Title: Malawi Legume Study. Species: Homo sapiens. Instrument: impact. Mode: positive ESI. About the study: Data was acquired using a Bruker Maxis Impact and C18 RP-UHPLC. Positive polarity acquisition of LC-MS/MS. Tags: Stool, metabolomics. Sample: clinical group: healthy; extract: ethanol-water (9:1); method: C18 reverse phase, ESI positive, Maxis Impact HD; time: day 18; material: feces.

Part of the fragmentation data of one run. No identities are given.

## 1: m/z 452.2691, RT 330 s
Peak: 86.0292 / 0.08
Peak: 163.9120 / 0.09
Peak: 229.0659 / 0.08
Peak: 237.2151 / 0.11
Peak: 311.2550 / 1.00
Peak: 312.2587 / 0.15
Peak: 330.2036 / 0.07
Peak: 391.2128 / 0.15
Peak: 428.1783 / 0.09
Peak: 432.8898 / 0.09
Peak: 434.2575 / 0.20
Peak: 450.2979 / 0.12
Peak: 450.3943 / 0.16
Peak: 452.2705 / 0.72

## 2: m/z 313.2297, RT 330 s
Peak: 85.0152 / 0.07
Peak: 85.0973 / 0.11
Peak: 95.0835 / 0.09
Peak: 138.0880 / 0.12
Peak: 149.0578 / 0.16
Peak: 154.9366 / 0.07
Peak: 159.1157 / 0.11
Peak: 170.0778 / 0.07
Peak: 175.1447 / 0.10
Peak: 193.0951 / 0.08
Peak: 200.0535 / 0.08
Peak: 238.0985 / 0.08
Peak: 261.2176 / 0.07
Peak: 313.2269 / 1.00

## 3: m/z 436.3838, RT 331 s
Peak: 84.0576 / 0.04
Peak: 98.9808 / 0.04
Peak: 268.2601 / 0.13
Peak: 299.2533 / 1.00
Peak: 307.7912 / 0.04
Peak: 383.3203 / 0.06
Peak: 384.3343 / 0.05
Peak: 395.7180 / 0.04
Peak: 401.3332 / 0.11
Peak: 406.0857 / 0.04
Peak: 418.3685 / 0.24
Peak: 422.2585 / 0.09
Peak: 423.3148 / 0.05
Peak: 434.3700 / 0.07

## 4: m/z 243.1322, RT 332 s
Peak: 107.0827 / 0.04
Peak: 125.0970 / 0.04
Peak: 140.9935 / 0.05
Peak: 151.1431 / 0.04
Peak: 154.9977 / 0.03
Peak: 177.0131 / 0.04
Peak: 179.0176 / 0.05
Peak: 180.9619 / 0.05
Peak: 186.9987 / 0.05
Peak: 195.0906 / 0.05
Peak: 219.9741 / 0.06
Peak: 243.1308 / 1.00

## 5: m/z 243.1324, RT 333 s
Peak: 109.0943 / 0.07
Peak: 150.9198 / 0.07
Peak: 150.9537 / 0.07
Peak: 178.9527 / 0.05
Peak: 190.9150 / 0.09
Peak: 209.1141 / 0.08
Peak: 211.9706 / 0.05
Peak: 215.1513 / 0.05
Peak: 221.1333 / 0.05
Peak: 228.9745 / 0.05
Peak: 237.9714 / 0.08
Peak: 243.1343 / 1.00

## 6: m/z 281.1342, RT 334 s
Peak: 93.0684 / 0.70
Peak: 133.0562 / 0.64
Peak: 133.0750 / 0.91
Peak: 136.9275 / 0.69
Peak: 147.1144 / 0.69
Peak: 151.0180 / 0.45
Peak: 172.9438 / 0.77
Peak: 190.9577 / 0.80
Peak: 240.0531 / 0.47
Peak: 258.1264 / 1.00
Peak: 260.0919 / 0.50
Peak: 264.2654 / 0.83
Peak: 269.1259 / 0.59
Peak: 278.1178 / 0.45

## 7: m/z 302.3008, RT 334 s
Peak: 95.0828 / 0.07
Peak: 153.0473 / 0.05
Peak: 206.0207 / 0.05
Peak: 252.2608 / 0.07
Peak: 253.2675 / 0.07
Peak: 254.2821 / 0.09
Peak: 256.9258 / 0.05
Peak: 266.2780 / 0.09
Peak: 282.2751 / 1.00
Peak: 283.2768 / 0.40
Peak: 284.2910 / 0.29
Peak: 285.1237 / 0.05
Peak: 285.2943 / 0.10
Peak: 302.3023 / 0.45

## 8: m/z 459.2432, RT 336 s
Peak: 116.0708 / 0.17
Peak: 186.0156 / 0.22
Peak: 242.1201 / 0.17
Peak: 247.0609 / 0.18
Peak: 299.2486 / 0.26
Peak: 339.2437 / 0.28
Peak: 344.1140 / 0.25
Peak: 400.1014 / 0.21
Peak: 401.1823 / 0.22
Peak: 419.2108 / 1.00
Peak: 429.5024 / 0.19
Peak: 442.2560 / 0.18
Peak: 453.1775 / 0.24
Peak: 457.3069 / 0.23

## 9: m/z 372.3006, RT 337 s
Peak: 85.0260 / 1.00
Peak: 97.0940 / 0.24
Peak: 149.0619 / 0.28
Peak: 220.0351 / 0.31
Peak: 225.2188 / 0.30
Peak: 247.2200 / 0.22
Peak: 268.2623 / 0.28
Peak: 272.7085 / 0.32
Peak: 301.2147 / 0.27
Peak: 313.2321 / 0.40
Peak: 317.0213 / 0.24
Peak: 319.9982 / 0.27
Peak: 370.2651 / 0.45
Peak: 370.2961 / 0.66

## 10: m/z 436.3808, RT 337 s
Peak: 109.1002 / 0.05
Peak: 140.0222 / 0.03
Peak: 234.0591 / 0.04
Peak: 268.2575 / 0.12
Peak: 291.2774 / 0.03
Peak: 299.2537 / 1.00
Peak: 305.2914 / 0.04
Peak: 321.1393 / 0.04
Peak: 379.2178 / 0.05
Peak: 387.2198 / 0.04
Peak: 418.3757 / 0.27
Peak: 419.3847 / 0.09
Peak: 422.2603 / 0.14
Peak: 436.3831 / 0.10

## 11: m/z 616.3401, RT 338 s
Peak: 188.0877 / 0.56
Peak: 206.1113 / 0.15
Peak: 211.9257 / 0.15
Peak: 220.0294 / 0.14
Peak: 245.9381 / 0.18
Peak: 246.9190 / 0.16
Peak: 247.9284 / 0.25
Peak: 269.9326 / 0.13
Peak: 313.2684 / 1.00
Peak: 314.2767 / 0.15
Peak: 532.2982 / 0.39
Peak: 580.3159 / 0.16
Peak: 598.3165 / 0.23
Peak: 616.3436 / 0.69

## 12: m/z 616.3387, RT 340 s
Peak: 122.0586 / 0.15
Peak: 140.0647 / 0.18
Peak: 152.0676 / 0.24
Peak: 188.0892 / 0.58
Peak: 247.9252 / 0.15
Peak: 313.2690 / 0.73
Peak: 314.2705 / 0.19
Peak: 514.2842 / 0.20
Peak: 532.2906 / 0.26
Peak: 562.2935 / 0.12
Peak: 580.3120 / 0.32
Peak: 598.3287 / 0.17
Peak: 599.3323 / 0.14
Peak: 616.3332 / 1.00
